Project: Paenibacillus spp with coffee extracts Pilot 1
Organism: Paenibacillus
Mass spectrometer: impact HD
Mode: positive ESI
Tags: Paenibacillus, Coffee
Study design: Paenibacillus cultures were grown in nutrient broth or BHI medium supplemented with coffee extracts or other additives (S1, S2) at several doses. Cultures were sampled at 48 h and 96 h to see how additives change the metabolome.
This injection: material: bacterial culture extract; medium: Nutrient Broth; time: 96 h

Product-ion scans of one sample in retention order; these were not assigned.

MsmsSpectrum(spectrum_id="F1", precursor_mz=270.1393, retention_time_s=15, masses=np.array([70.022, 86.021, 98.023, 110.036, 114.020, 120.047, 123.022, 141.036, 142.039, 156.048, 164.091, 165.075, 166.078, 170.042, 182.104, 183.088, 184.092, 210.101, 211.086, 212.089, 253.112, 270.139]), heights=np.array([2, 5, 6, 4, 1, 6, 2, 24, 1, 1, 3, 24, 2, 2, 1, 18, 1, 9, 100, 8, 1, 10]))

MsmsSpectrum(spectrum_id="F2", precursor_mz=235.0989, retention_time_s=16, masses=np.array([70.022, 81.004, 82.012, 83.020, 93.006, 95.023, 98.023, 110.036, 111.039, 121.006, 121.043, 137.039, 138.036, 149.041, 154.045, 155.053, 162.075, 166.034, 190.073, 207.102, 217.087, 235.099]), heights=np.array([5, 4, 9, 6, 6, 2, 2, 100, 4, 4, 2, 3, 3, 4, 6, 4, 16, 5, 2, 6, 7, 43]))

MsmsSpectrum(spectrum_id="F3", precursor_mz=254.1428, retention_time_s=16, masses=np.array([70.022, 84.041, 97.038, 98.023, 110.036, 112.052, 122.063, 125.038, 126.043, 152.078, 154.045, 156.048, 166.107, 167.091, 168.094, 169.107, 194.105, 195.089, 196.092, 197.104, 220.087, 254.143]), heights=np.array([5, 2, 2, 14, 6, 1, 4, 25, 1, 1, 2, 1, 3, 40, 2, 6, 9, 100, 8, 5, 1, 8]))

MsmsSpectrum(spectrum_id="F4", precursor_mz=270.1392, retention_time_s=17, masses=np.array([70.022, 86.020, 98.023, 110.036, 114.020, 120.047, 123.022, 136.031, 141.035, 142.039, 156.048, 164.091, 165.075, 166.078, 170.042, 183.088, 184.091, 210.102, 211.086, 212.089, 253.111, 270.139]), heights=np.array([2, 5, 7, 10, 1, 6, 3, 1, 25, 2, 2, 2, 24, 2, 2, 18, 1, 8, 100, 8, 1, 10]))

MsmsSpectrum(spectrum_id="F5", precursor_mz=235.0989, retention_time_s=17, masses=np.array([70.022, 81.004, 82.012, 83.020, 93.007, 95.022, 110.036, 111.039, 121.006, 125.038, 137.040, 138.035, 149.042, 154.045, 155.053, 162.075, 164.091, 166.034, 190.073, 207.101, 217.086, 235.099]), heights=np.array([5, 3, 9, 7, 7, 2, 100, 4, 4, 2, 3, 3, 4, 6, 5, 16, 1, 5, 2, 6, 7, 40]))

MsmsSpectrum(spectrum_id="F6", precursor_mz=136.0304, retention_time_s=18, masses=np.array([64.969, 66.986, 81.999, 91.986, 94.002, 109.015, 119.001, 120.004, 136.030]), heights=np.array([2, 2, 1, 21, 6, 6, 100, 4, 40]))

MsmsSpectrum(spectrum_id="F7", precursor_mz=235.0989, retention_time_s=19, masses=np.array([70.022, 81.004, 82.012, 83.020, 84.041, 93.006, 95.022, 98.938, 110.036, 111.039, 121.006, 127.054, 137.040, 138.036, 149.042, 154.045, 155.053, 162.075, 166.034, 207.101, 217.086, 235.099]), heights=np.array([6, 4, 9, 6, 4, 7, 2, 3, 100, 4, 4, 2, 3, 2, 3, 5, 16, 15, 5, 6, 7, 39]))

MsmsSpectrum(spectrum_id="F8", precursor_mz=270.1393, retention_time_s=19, masses=np.array([70.022, 83.020, 86.020, 98.023, 110.036, 111.039, 120.047, 123.022, 136.031, 137.015, 141.035, 156.048, 164.091, 165.075, 166.078, 170.042, 175.093, 183.088, 210.101, 211.085, 212.089, 270.139]), heights=np.array([3, 2, 4, 6, 20, 2, 6, 2, 3, 2, 21, 5, 2, 22, 2, 2, 2, 18, 10, 100, 8, 11]))

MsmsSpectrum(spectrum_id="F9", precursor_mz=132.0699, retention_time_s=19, masses=np.array([67.011, 69.027, 72.040, 73.023, 81.008, 82.013, 83.020, 84.041, 85.044, 86.057, 91.985, 93.005, 94.003, 95.021, 110.036, 119.001, 122.039]), heights=np.array([7, 10, 4, 4, 9, 10, 8, 60, 9, 65, 27, 12, 8, 7, 30, 100, 4]))

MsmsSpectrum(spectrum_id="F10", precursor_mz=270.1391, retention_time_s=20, masses=np.array([70.022, 86.020, 98.023, 110.036, 114.021, 120.047, 123.022, 136.031, 141.035, 142.039, 164.091, 165.075, 166.078, 169.034, 170.042, 183.088, 184.091, 210.101, 211.085, 212.089, 253.111, 270.139]), heights=np.array([1, 5, 6, 8, 1, 6, 2, 4, 25, 2, 2, 22, 2, 1, 2, 16, 1, 6, 100, 8, 1, 9]))

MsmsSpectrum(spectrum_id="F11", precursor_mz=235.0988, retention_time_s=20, masses=np.array([70.022, 81.004, 82.012, 83.020, 93.006, 95.022, 98.023, 110.036, 111.039, 121.006, 123.022, 137.040, 138.035, 149.041, 154.045, 155.052, 162.075, 166.034, 190.073, 207.101, 217.086, 235.099]), heights=np.array([5, 4, 9, 6, 7, 2, 2, 100, 4, 4, 2, 3, 3, 3, 5, 2, 15, 4, 2, 7, 7, 40]))

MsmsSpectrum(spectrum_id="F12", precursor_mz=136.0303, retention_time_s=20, masses=np.array([64.970, 66.986, 82.000, 91.986, 94.002, 109.015, 119.001, 120.004, 136.031]), heights=np.array([2, 2, 1, 23, 6, 6, 100, 4, 41]))

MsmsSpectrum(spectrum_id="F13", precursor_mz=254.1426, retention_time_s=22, masses=np.array([70.022, 97.039, 98.023, 110.036, 122.063, 125.038, 126.041, 154.045, 166.107, 167.091, 168.094, 169.106, 194.105, 195.089, 196.092, 197.103, 220.087, 237.115, 254.143]), heights=np.array([4, 2, 13, 1, 4, 23, 1, 3, 3, 40, 3, 3, 10, 100, 7, 3, 1, 1, 7]))

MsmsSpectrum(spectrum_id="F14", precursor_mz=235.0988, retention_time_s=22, masses=np.array([70.022, 81.005, 82.012, 83.020, 84.041, 91.016, 93.006, 110.036, 111.039, 120.047, 121.006, 127.054, 136.044, 146.031, 149.042, 154.045, 155.053, 162.075, 166.033, 207.101, 217.086, 235.099]), heights=np.array([10, 3, 9, 6, 7, 3, 8, 100, 4, 12, 3, 4, 4, 4, 3, 5, 22, 13, 4, 5, 5, 34]))

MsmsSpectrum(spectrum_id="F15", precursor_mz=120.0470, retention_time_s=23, masses=np.array([64.994, 76.997, 77.995, 80.989, 91.016, 92.019, 95.012, 102.009, 103.017, 104.022, 105.009, 117.023, 118.032, 120.048]), heights=np.array([3, 41, 4, 3, 53, 6, 15, 12, 100, 5, 17, 4, 13, 16]))

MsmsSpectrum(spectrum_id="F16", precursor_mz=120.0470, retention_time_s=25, masses=np.array([64.996, 76.998, 78.003, 80.993, 91.016, 92.020, 93.031, 95.011, 96.015, 102.009, 103.018, 104.021, 105.008, 118.031, 120.046]), heights=np.array([5, 46, 4, 5, 63, 6, 3, 19, 3, 12, 100, 12, 16, 16, 16]))

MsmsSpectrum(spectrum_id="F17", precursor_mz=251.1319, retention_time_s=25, masses=np.array([70.022, 83.020, 84.041, 86.057, 93.006, 95.023, 98.023, 110.036, 120.047, 122.063, 125.038, 154.045, 166.034, 166.106, 167.091, 168.094, 178.108, 194.105, 195.089, 196.092, 223.133, 251.132]), heights=np.array([5, 2, 3, 2, 2, 2, 10, 27, 4, 3, 21, 3, 2, 2, 31, 2, 8, 5, 100, 5, 2, 5]))

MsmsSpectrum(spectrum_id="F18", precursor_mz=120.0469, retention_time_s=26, masses=np.array([64.997, 76.998, 80.006, 80.994, 91.016, 92.018, 93.030, 95.011, 96.017, 102.012, 103.018, 104.019, 105.010, 117.021, 118.030, 120.048]), heights=np.array([4, 30, 3, 4, 46, 5, 4, 14, 2, 7, 100, 6, 7, 3, 6, 8]))

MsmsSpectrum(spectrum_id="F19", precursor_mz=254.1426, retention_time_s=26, masses=np.array([70.022, 82.025, 84.041, 98.023, 99.054, 110.036, 120.047, 122.063, 124.079, 125.038, 127.054, 152.078, 154.045, 167.091, 168.094, 169.107, 194.105, 195.089, 196.092, 197.105, 198.108, 254.143]), heights=np.array([5, 1, 2, 18, 1, 4, 2, 4, 4, 22, 3, 5, 3, 34, 2, 17, 5, 100, 8, 18, 1, 7]))

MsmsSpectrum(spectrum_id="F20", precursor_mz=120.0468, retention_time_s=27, masses=np.array([64.995, 70.022, 76.998, 78.002, 80.995, 91.015, 92.019, 93.032, 94.027, 95.010, 102.011, 103.017, 104.020, 105.009, 117.022, 118.032, 120.046]), heights=np.array([3, 3, 29, 3, 4, 53, 5, 7, 2, 18, 12, 100, 13, 9, 2, 8, 21]))

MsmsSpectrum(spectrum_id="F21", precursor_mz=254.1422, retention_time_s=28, masses=np.array([70.022, 84.040, 98.023, 99.054, 110.036, 112.052, 120.047, 122.063, 124.079, 125.038, 127.054, 129.070, 152.078, 154.045, 167.091, 168.093, 169.106, 194.104, 195.089, 196.092, 197.104, 254.143]), heights=np.array([7, 4, 21, 2, 8, 2, 8, 3, 4, 26, 3, 2, 6, 3, 33, 2, 18, 6, 100, 8, 20, 6]))

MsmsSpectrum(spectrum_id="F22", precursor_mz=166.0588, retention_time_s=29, masses=np.array([70.022, 76.997, 79.013, 91.016, 93.032, 95.011, 102.010, 103.018, 104.021, 105.009, 107.014, 118.031, 119.039, 120.047, 121.051]), heights=np.array([1, 6, 5, 11, 8, 2, 3, 100, 6, 2, 2, 2, 3, 96, 6]))

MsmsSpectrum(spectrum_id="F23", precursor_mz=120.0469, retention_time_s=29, masses=np.array([76.997, 80.992, 91.015, 93.020, 95.011, 102.010, 103.018, 104.023, 105.009, 118.032, 120.046]), heights=np.array([28, 4, 43, 4, 19, 11, 100, 7, 18, 17, 5]))

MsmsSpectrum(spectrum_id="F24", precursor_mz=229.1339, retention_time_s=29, masses=np.array([69.027, 70.022, 72.039, 83.020, 84.004, 84.041, 86.057, 95.023, 103.018, 110.036, 112.051, 116.037, 120.047, 125.037, 129.070, 130.055, 136.044, 156.049, 169.073, 175.092, 181.073, 229.134]), heights=np.array([6, 100, 5, 4, 10, 29, 56, 4, 5, 27, 5, 4, 12, 5, 9, 7, 4, 6, 4, 6, 8, 4]))

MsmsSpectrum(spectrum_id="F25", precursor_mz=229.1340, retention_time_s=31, masses=np.array([69.027, 70.022, 71.025, 72.039, 84.005, 84.041, 86.057, 98.022, 103.018, 110.036, 112.051, 116.036, 120.047, 125.038, 129.069, 130.054, 141.072, 147.084, 156.048, 169.070, 175.092, 181.072]), heights=np.array([6, 100, 6, 7, 7, 24, 68, 5, 6, 26, 5, 4, 11, 6, 6, 7, 4, 4, 6, 4, 4, 8]))

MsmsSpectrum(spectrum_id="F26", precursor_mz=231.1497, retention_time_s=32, masses=np.array([69.027, 70.022, 71.026, 72.038, 84.041, 86.057, 87.060, 91.016, 103.018, 107.015, 110.036, 112.052, 116.036, 119.015, 120.047, 129.069, 130.033, 130.055, 136.044, 155.053, 156.047, 175.092]), heights=np.array([8, 69, 2, 23, 23, 100, 3, 6, 7, 4, 22, 4, 5, 3, 20, 7, 5, 4, 5, 3, 5, 4]))

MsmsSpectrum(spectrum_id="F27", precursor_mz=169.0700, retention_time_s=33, masses=np.array([70.022, 72.002, 84.041, 96.043, 97.047, 98.022, 103.018, 104.023, 108.033, 110.037, 115.020, 116.021, 117.022, 121.050, 124.044, 130.033, 134.028, 141.071, 142.035, 151.058, 152.044, 169.069]), heights=np.array([100, 15, 10, 25, 5, 22, 12, 11, 5, 6, 28, 5, 5, 12, 7, 17, 44, 12, 14, 6, 5, 30]))

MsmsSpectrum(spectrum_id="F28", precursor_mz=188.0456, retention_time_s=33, masses=np.array([84.041, 89.000, 91.016, 92.018, 103.018, 115.020, 116.026, 117.024, 118.031, 119.035, 120.046, 127.021, 128.018, 140.018, 141.027, 142.035, 143.043, 144.049, 146.030, 147.034, 155.032, 170.033]), heights=np.array([3, 2, 26, 2, 3, 48, 9, 24, 100, 6, 2, 3, 2, 2, 2, 29, 77, 23, 24, 2, 3, 10]))

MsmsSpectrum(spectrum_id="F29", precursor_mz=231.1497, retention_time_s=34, masses=np.array([69.027, 70.022, 71.026, 72.038, 84.004, 84.041, 86.057, 87.061, 91.015, 103.018, 107.012, 110.036, 116.035, 119.015, 120.047, 129.070, 130.032, 130.056, 132.048, 136.045, 156.050, 158.064]), heights=np.array([9, 58, 2, 29, 2, 21, 100, 3, 5, 5, 3, 18, 4, 3, 16, 6, 5, 5, 2, 6, 6, 2]))

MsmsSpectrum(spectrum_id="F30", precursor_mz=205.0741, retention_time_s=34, masses=np.array([91.016, 103.018, 115.020, 116.024, 117.024, 118.031, 119.034, 130.033, 131.039, 132.049, 133.052, 142.035, 143.043, 144.050, 145.054, 146.030, 147.033, 155.032, 159.064, 160.048, 170.033, 188.046]), heights=np.array([10, 2, 23, 3, 15, 100, 5, 18, 2, 26, 2, 23, 44, 37, 2, 75, 4, 2, 12, 2, 16, 9]))
